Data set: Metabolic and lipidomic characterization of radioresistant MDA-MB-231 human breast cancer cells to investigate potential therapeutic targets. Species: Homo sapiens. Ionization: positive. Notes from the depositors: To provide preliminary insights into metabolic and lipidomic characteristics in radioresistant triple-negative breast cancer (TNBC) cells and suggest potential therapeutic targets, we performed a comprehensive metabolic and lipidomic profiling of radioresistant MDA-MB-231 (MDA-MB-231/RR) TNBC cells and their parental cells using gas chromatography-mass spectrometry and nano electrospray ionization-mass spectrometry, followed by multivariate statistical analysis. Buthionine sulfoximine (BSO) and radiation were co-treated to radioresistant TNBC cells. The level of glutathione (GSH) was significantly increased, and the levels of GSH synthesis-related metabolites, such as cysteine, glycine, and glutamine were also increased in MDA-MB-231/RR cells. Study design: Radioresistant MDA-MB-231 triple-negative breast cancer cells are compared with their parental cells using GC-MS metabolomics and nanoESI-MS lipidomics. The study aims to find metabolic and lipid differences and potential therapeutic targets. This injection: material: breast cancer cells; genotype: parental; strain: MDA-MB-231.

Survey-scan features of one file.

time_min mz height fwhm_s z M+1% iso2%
0.88 733.5 2.2e4 1 - - -
0.88 615.0 3.2e4 1 1 44 -
0.88 617.0 1.9e4 1 - - -
0.88 787.5 1.7e4 1 - - -
0.88 612.9 1.7e4 1 - - -
0.88 615.8 1.6e4 1 - - -
0.89 719.0 3.3e4 1 1 73 -
0.89 749.0 2.9e4 1 - - -
0.89 726.0 2.4e4 1 - - -
0.89 745.0 2.3e4 1 - - -
0.89 708.1 2.0e4 1 - - -
0.89 731.0 2.0e4 1 1 74 -
0.89 505.0 1.7e4 1 - - -
0.89 797.0 1.6e4 1 - - -
0.90 756.8 3.2e4 1 - - -
0.90 742.9 2.9e4 1 1 48 -
0.90 744.6 2.9e4 1 - - -
0.90 730.7 2.5e4 1 1 57 -
0.90 774.7 2.5e4 1 1 45 -
0.90 725.6 2.5e4 1 1 74 -
0.90 780.9 2.4e4 1 - - -
0.90 806.5 2.3e4 1 1 61 -
0.90 794.8 2.2e4 1 - - -
0.90 481.0 2.1e4 1 - - -
0.90 804.6 2.0e4 1 - - -
0.90 792.6 2.0e4 1 - - -
0.90 522.7 1.9e4 1 - - -
0.90 1012.6 1.9e4 1 1 52 -
0.90 813.7 1.8e4 1 - - -
0.90 802.5 1.7e4 1 - - -
0.90 528.8 1.7e4 2 - - -
0.90 585.6 1.7e4 1 - - -
0.90 803.3 1.7e4 1 1 53 -
0.90 766.7 1.7e4 1 1 68 -
0.90 729.0 1.6e4 1 - - -
0.90 631.3 3.2e4 1 1 47 -
0.90 613.2 3.0e4 1 1 63 -
0.90 613.6 2.9e4 1 1 56 -
0.90 599.3 2.2e4 1 - - -
0.90 617.2 2.2e4 1 - - -
0.90 601.4 1.7e4 1 - - -
0.90 720.4 2.4e4 1 - - -
0.90 507.5 3.2e4 1 - - -
0.91 790.0 3.2e4 1 1 58 -
0.91 509.5 2.4e4 1 - - -
0.91 738.1 2.2e4 1 - - -
0.91 757.4 2.1e4 1 - - -
0.91 750.1 2.1e4 1 1 72 -
0.91 749.2 2.0e4 1 - - -
0.91 723.4 1.9e4 0 - - -
0.91 755.9 1.9e4 3 - - -
0.91 772.1 1.7e4 1 - - -
0.91 706.3 1.6e4 1 - - -
0.91 744.5 3.4e4 1 1 48 -
0.91 774.7 3.3e4 1 - - -
0.91 744.7 3.2e4 1 1 51 -
0.91 794.5 3.2e4 1 1 50 -
0.91 772.5 3.1e4 1 1 57 -
0.91 504.7 3.0e4 1 1 48 -
0.91 783.2 2.7e4 1 - - -
0.91 730.6 2.7e4 1 1 66 -
0.91 725.7 2.7e4 2 1 61 -
0.91 1011.7 2.7e4 2 1 41 -
0.91 796.6 2.6e4 1 1 63 -
0.91 785.4 2.6e4 2 - - -
0.91 766.4 2.6e4 2 1 49 -
0.91 788.1 2.6e4 1 - - -
0.91 774.4 2.5e4 1 - - -
0.91 814.6 2.5e4 1 1 78 -
0.91 792.6 2.5e4 0 1 57 -
0.91 752.5 2.4e4 1 1 53 -
0.91 806.6 2.4e4 2 1 75 -
0.91 719.5 2.4e4 2 - - -
0.91 810.0 2.3e4 1 1 55 -
0.91 750.5 2.2e4 1 1 67 -
0.91 816.6 2.1e4 1 1 69 -
0.91 585.0 2.1e4 1 1 38 17
0.91 745.4 2.1e4 1 - - -
0.91 834.5 2.0e4 1 1 85 -
0.91 818.4 2.0e4 1 1 70 -
0.91 800.7 1.9e4 2 - - -
0.91 1012.1 1.9e4 1 1 69 -
0.91 726.4 1.9e4 2 - - -
0.91 815.5 1.9e4 1 1 75 -
0.91 747.2 1.8e4 1 - - -
0.91 798.6 1.8e4 0 1 72 -
0.91 740.7 1.8e4 1 1 60 -
0.91 776.6 1.8e4 1 1 56 -
0.91 798.4 1.8e4 1 1 72 -
0.91 728.6 1.8e4 1 - - -
0.91 522.4 1.8e4 1 1 45 -
0.91 813.4 1.7e4 1 - - -
0.91 716.7 1.7e4 2 - - -
0.91 773.3 1.7e4 1 - - -
0.91 522.7 1.7e4 2 1 48 -
0.91 814.4 1.6e4 1 - - -
0.91 752.1 1.6e4 1 1 52 -
0.91 836.6 1.6e4 1 1 67 -
0.91 788.9 3.4e4 1 - - -
0.91 769.5 2.7e4 1 - - -
